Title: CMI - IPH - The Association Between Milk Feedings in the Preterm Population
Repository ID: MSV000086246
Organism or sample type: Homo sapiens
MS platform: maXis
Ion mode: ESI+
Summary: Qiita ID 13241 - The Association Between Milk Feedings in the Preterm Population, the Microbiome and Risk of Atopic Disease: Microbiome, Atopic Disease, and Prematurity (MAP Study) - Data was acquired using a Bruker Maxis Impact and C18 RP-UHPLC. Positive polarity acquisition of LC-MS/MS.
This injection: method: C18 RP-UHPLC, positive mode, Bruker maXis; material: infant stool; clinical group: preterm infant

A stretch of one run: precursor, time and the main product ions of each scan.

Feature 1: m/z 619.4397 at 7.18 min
above 50% of base peak: [619.4392]
below 15%: [323.2552	331.9515	393.9706	413.9766	415.9706	455.9854	475.9935	477.9904	540.0058	558.0170]

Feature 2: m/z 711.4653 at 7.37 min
above 50% of base peak: [711.4648]
15-50%: [708.4942]
below 15%: [123.0401	133.0848	209.0796	355.2807	385.1794	528.3334	707.4908	709.4981]

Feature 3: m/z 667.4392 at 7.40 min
above 50% of base peak: [667.4387]
15-50%: [664.4697]
below 15%: [123.0417	133.0867	137.0572	195.0942	209.0784	337.1057	355.2798	365.1333	663.4668	664.4041	665.3848	665.4706]

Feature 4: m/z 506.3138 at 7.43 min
above 50% of base peak: [506.3127]
15-50%: [503.3806]
below 15%: [89.0595	121.0639	133.0869	233.1889	363.1786	407.2061	415.1883	416.1825	433.1972	451.2314	474.2814	495.2525	503.3051	503.8089	504.3254	504.3832]

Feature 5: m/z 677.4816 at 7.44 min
above 50% of base peak: [677.4815]
below 15%: [97.1001	123.0410	133.0845	193.0840	197.0793	209.0781	221.1187	237.1100	255.1188	337.1048	338.1083	341.1591	355.2842	365.1371	366.1405	367.1909	675.4117]

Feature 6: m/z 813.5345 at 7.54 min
above 50% of base peak: [813.5342]
below 15%: [123.0415	133.0857	181.0829	184.0734	197.0805	234.1917	277.2173	337.2087	377.2667	393.2294	411.2033	413.1981	456.2299	809.5555	810.5624	811.4437	811.5691]

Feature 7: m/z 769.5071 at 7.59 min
above 50% of base peak: [769.5074]
below 15%: [123.0416	137.0584	164.0783	179.0679	181.0840	197.0761	209.0792	267.1193	317.1779	335.1875	397.1882	413.1805	765.5274	766.5365	767.4331	767.4891	767.5394]

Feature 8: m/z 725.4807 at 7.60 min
above 50% of base peak: [725.4809]
below 15%: [123.0422	137.0556	197.0774	209.0782	211.0925	223.0966	237.1093	255.1189	277.2153	329.1575	335.1889	365.1337	369.1526	374.2574	377.2640	722.5099	723.5164]

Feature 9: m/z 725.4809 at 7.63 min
above 50% of base peak: [725.4808]
below 15%: [123.0412	137.0575	181.0809	195.0975	197.0770	209.0801	223.0934	255.1207	337.2046	369.1488	374.2567	374.7590	377.2650	381.1883	411.2001	722.5146	723.3779]

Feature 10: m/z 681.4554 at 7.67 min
above 50% of base peak: [681.4546]
below 15%: [123.0414	124.0475	137.0560	183.0637	197.0778	209.0772	251.1243	253.1411	271.1201	337.1056	341.1588	365.1345	366.1385	395.3607	677.4814	678.4870	679.4267]

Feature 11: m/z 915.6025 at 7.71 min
above 50% of base peak: [915.6018]
below 15%: [133.0863	137.0569	147.0805	233.1888	234.1945	277.2157	278.2204	912.6425]

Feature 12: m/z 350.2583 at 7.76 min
above 50% of base peak: [112.0278	131.0021	149.0108	223.0485	331.2147]
15-50%: [99.0198	167.0240	295.1940	313.2043]
below 15%: [84.0179	93.0198	97.0656	97.1030	121.0325	209.0742	296.1971	314.2048	332.2149]

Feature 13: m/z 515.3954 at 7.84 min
above 50% of base peak: [231.1423	331.2160	350.2566]
15-50%: [112.0282	131.0011	149.0116	223.0483	240.1473	295.1933	313.2048	350.7592	351.2603	387.2413	405.2523]
below 15%: [313.2738	332.2189	388.2455	515.3892]

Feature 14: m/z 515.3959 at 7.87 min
above 50% of base peak: [223.0483	231.1421	331.2147	350.2565	350.7587]
15-50%: [112.0276	131.0012	149.0113	240.1487	295.1941	313.2043	351.2605	387.2415	405.2518	515.3892]
below 15%: [121.0333	313.2726	332.2209]

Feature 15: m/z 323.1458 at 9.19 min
above 50% of base peak: [323.1458]
15-50%: [69.0713	86.0970	95.0860	107.0895	109.0658	133.1018	139.0738	193.0815	205.0810	263.1672]

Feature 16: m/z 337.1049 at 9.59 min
above 50% of base peak: [193.0823	209.0788	223.0969	277.1413	284.2978	335.1789	337.1017]
15-50%: [60.0458	93.0701	97.1002	107.0862	109.0632	111.0811	121.1015	123.0807	181.0819	256.2615	279.1187]

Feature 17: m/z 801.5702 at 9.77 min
above 50% of base peak: [801.5707]
below 15%: [123.0413	137.0585	195.0989	197.0784	227.2001	228.2030	229.2065	255.1191	267.1213	798.6211	799.6260]

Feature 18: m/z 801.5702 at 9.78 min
above 50% of base peak: [801.5699]
below 15%: [123.0414	137.0574	181.0840	197.0775	227.2004	228.2029	229.2066	237.1101	325.1598	798.6172	799.6269]

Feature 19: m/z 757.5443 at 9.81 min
above 50% of base peak: [757.5437]
below 15%: [123.0421	184.0736	197.0782	227.1999	228.2032	237.1087	754.5931	755.5960]

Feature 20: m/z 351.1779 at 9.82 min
above 50% of base peak: [123.0814	293.1369	349.1947	351.1767]
15-50%: [123.0414	165.0564	179.1063	181.0818	193.0833	209.0761	223.0922	237.1085	249.1444	284.2935	291.1173	291.1557	349.1613	349.2380]

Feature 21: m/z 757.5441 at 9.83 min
above 50% of base peak: [757.5441]
below 15%: [123.0407	137.0579	181.0825	184.0731	227.2005	228.2040	229.2052	754.5885]

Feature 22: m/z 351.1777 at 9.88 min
above 50% of base peak: [109.0642	219.1020	223.0968	284.2948	293.1318	349.1675	349.1909	351.1806]
15-50%: [95.0847	105.0709	109.1029	123.0782	163.0717	181.0822	193.0798	237.1086	291.1182	291.1581]

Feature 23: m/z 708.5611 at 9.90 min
above 50% of base peak: [227.2002]
15-50%: [228.2030]
below 15%: [123.0414	365.1342	708.5616]

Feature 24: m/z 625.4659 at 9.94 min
above 50% of base peak: [622.0286]
15-50%: [623.0317	625.4647]
below 15%: [393.9712	455.9876	475.9932	477.9908	540.0059	558.0186]

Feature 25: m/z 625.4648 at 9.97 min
above 50% of base peak: [622.0284	625.4649]
15-50%: [623.0314]
below 15%: [393.9721	455.9864	475.9931	477.9884	540.0052	558.0164]

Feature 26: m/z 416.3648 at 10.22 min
above 50% of base peak: [151.0750]
15-50%: [150.0670	152.0796	191.1071	416.3627]
below 15%: [122.0719	123.0804	177.0899	192.1105]

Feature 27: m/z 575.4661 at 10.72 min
above 50% of base peak: [575.4633]
15-50%: [123.0411]
below 15%: [123.0808	137.0579	181.0823	183.0628	197.0777	227.1995	237.1124	253.1423	255.1196	313.1636	329.1564	572.5071	573.2872	573.4051	573.4501	573.4951]

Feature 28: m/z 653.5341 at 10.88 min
above 50% of base peak: [653.5324]
below 15%: [123.0411	137.0573	181.0815	193.0849	195.0996	197.0753	209.0774	223.0938	237.1088	253.1074	255.1202	267.1198	295.1482	317.1704	341.1570	365.1343	651.5114]

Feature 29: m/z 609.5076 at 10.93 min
above 50% of base peak: [609.5064]
below 15%: [123.0409	137.0577	179.0664	181.0842	183.0615	195.0980	197.0779	209.0764	211.0939	223.0927	237.1065	251.1235	253.1048	255.1184	267.1189	321.1609	323.1435]

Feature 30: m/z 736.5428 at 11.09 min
above 50% of base peak: [74.0970]
15-50%: [123.0408]
below 15%: [75.0999	137.0571	181.0834	193.0824	197.0800	209.0779	211.0911	223.0935	255.1205	267.1164	295.1505	329.1577	341.1574	387.1997	403.1900	665.5139]

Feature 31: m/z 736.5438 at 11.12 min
above 50% of base peak: [74.0970]
15-50%: [123.0416]
below 15%: [75.1001	137.0560	179.0681	181.0821	193.0832	195.0986	197.0802	209.0784	211.0927	237.1082	255.1206	267.1195	323.1460	329.1585	369.1897	495.2622]

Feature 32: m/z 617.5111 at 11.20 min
above 50% of base peak: [617.5111]
below 15%: [123.0417	137.0568	181.0842	195.0969	197.0782	209.0778	255.1214	283.2614	313.1600	455.9896	475.9937	477.9920	540.0059	558.0179	614.5527	615.4610	615.4899]

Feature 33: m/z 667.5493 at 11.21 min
above 50% of base peak: [667.5485]
below 15%: [123.0410	137.0571	181.0826	193.0810	195.0975	209.0784	223.0936	237.1078	251.1264	255.1195	295.1530	325.1647	329.1564	341.1570	552.3315	665.3329	665.5298]

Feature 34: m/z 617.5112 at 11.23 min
above 50% of base peak: [617.5132]
below 15%: [123.0414	137.0584	181.0805	195.0992	197.0788	209.0772	237.1083	253.1413	267.1189	283.2614	313.1624	329.1547	477.9860	540.0065	558.0212	614.5547	615.4951]

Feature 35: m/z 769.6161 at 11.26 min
above 50% of base peak: [769.6172]
below 15%: [121.0632	123.0404	137.0566	181.0811	197.0757	209.0779	211.0926	237.1054	255.1188	283.2634	284.2683	295.1504	369.1908	399.1943	455.2296	766.6310	767.6340]

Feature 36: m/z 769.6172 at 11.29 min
above 50% of base peak: [769.6173]
below 15%: [123.0426	137.0583	153.0527	163.0721	181.0823	195.0992	197.0789	209.0788	221.1147	237.1073	283.2653	284.2676	295.1523	313.1580	329.1538	766.6371	767.6150]

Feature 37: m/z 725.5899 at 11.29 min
above 50% of base peak: [725.5912]
below 15%: [123.0407	137.0572	181.0835	195.1016	197.0775	209.0784	237.1099	253.1027	267.1187	295.1479	313.1642	369.1883	385.1809	685.4348	686.4423	723.3583	723.5660]

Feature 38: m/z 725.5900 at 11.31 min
above 50% of base peak: [725.5909]
below 15%: [121.0634	123.0404	137.0586	181.0833	193.0822	195.0975	197.0760	209.0780	223.0946	237.1107	253.1035	255.1185	284.2647	285.2657	367.2063	685.4360	723.5818]

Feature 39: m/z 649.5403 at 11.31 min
above 50% of base peak: [649.5381]
15-50%: [264.2678]
below 15%: [123.0414	179.0673	181.0809	195.0985	197.0785	209.0760	237.1048	251.1239	253.1022	255.1240	265.2706	282.2780	293.1342	329.1578	337.1092	647.5206]

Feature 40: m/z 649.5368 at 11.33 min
above 50% of base peak: [649.5380]
15-50%: [264.2687]
below 15%: [123.0411	179.1069	181.0830	193.0841	195.0970	209.0785	253.1015	255.1215	265.2723	282.2821	295.1542	313.1683	329.1556	343.1679	647.3201	647.5186]

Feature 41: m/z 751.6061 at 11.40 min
above 50% of base peak: [751.6071]
below 15%: [123.0420	137.0560	181.0835	193.0856	195.0974	209.0783	237.1094	255.1172	277.1423	283.2628	295.1508	309.2780	310.2791	385.1849	387.1950	397.1846	443.2221]

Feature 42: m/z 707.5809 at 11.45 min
above 50% of base peak: [707.5800]
below 15%: [123.0414	137.0554	181.0830	195.0987	197.0786	207.0968	209.0778	255.1210	267.1196	310.2805	329.1595	365.1361	385.1770	387.1988	641.5096	642.5115	705.3680]

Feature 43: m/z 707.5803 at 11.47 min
above 50% of base peak: [707.5807]
below 15%: [123.0418	179.0661	181.0852	195.0966	197.0787	207.0987	211.0941	223.0929	237.1098	255.1176	269.1334	295.1508	310.2797	365.1348	641.5198	705.4758	705.5707]

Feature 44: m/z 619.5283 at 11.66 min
above 50% of base peak: [619.5277]
below 15%: [74.0966	123.0416	137.0570	181.0854	189.0039	195.0984	209.0807	237.1108	255.1210	283.1158	311.1462	329.1572	477.9893	540.0125	558.0203	617.3442	617.5132]

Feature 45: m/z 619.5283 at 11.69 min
above 50% of base peak: [619.5282]
below 15%: [123.0419	137.0579	181.0839	195.0985	197.0787	211.0927	223.0981	237.1101	255.1201	311.1449	313.1594	329.1578	341.1567	477.9876	540.0078	558.0180	617.5148]

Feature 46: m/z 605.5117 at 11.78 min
above 50% of base peak: [605.5118]
below 15%: [123.0409	137.0574	181.0835	183.0652	193.0846	197.0797	209.0752	235.1308	237.1123	253.1014	255.1207	263.1238	325.1633	329.1607	603.2921	603.4092	603.4966]

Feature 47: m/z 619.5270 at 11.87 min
above 50% of base peak: [619.5272]
below 15%: [74.0978	123.0421	137.0577	181.0835	195.0995	197.0770	209.0771	211.0948	223.0956	255.1173	307.1543	329.1548	475.9917	477.9887	540.0035	558.0118	617.5046]

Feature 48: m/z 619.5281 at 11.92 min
above 50% of base peak: [619.5267]
below 15%: [123.0404	137.0586	181.0831	195.0994	209.0766	237.1083	291.1582	295.1500	311.1501	313.1640	329.1578	415.9681	477.9906	540.0037	558.0158	617.4637	617.5107]
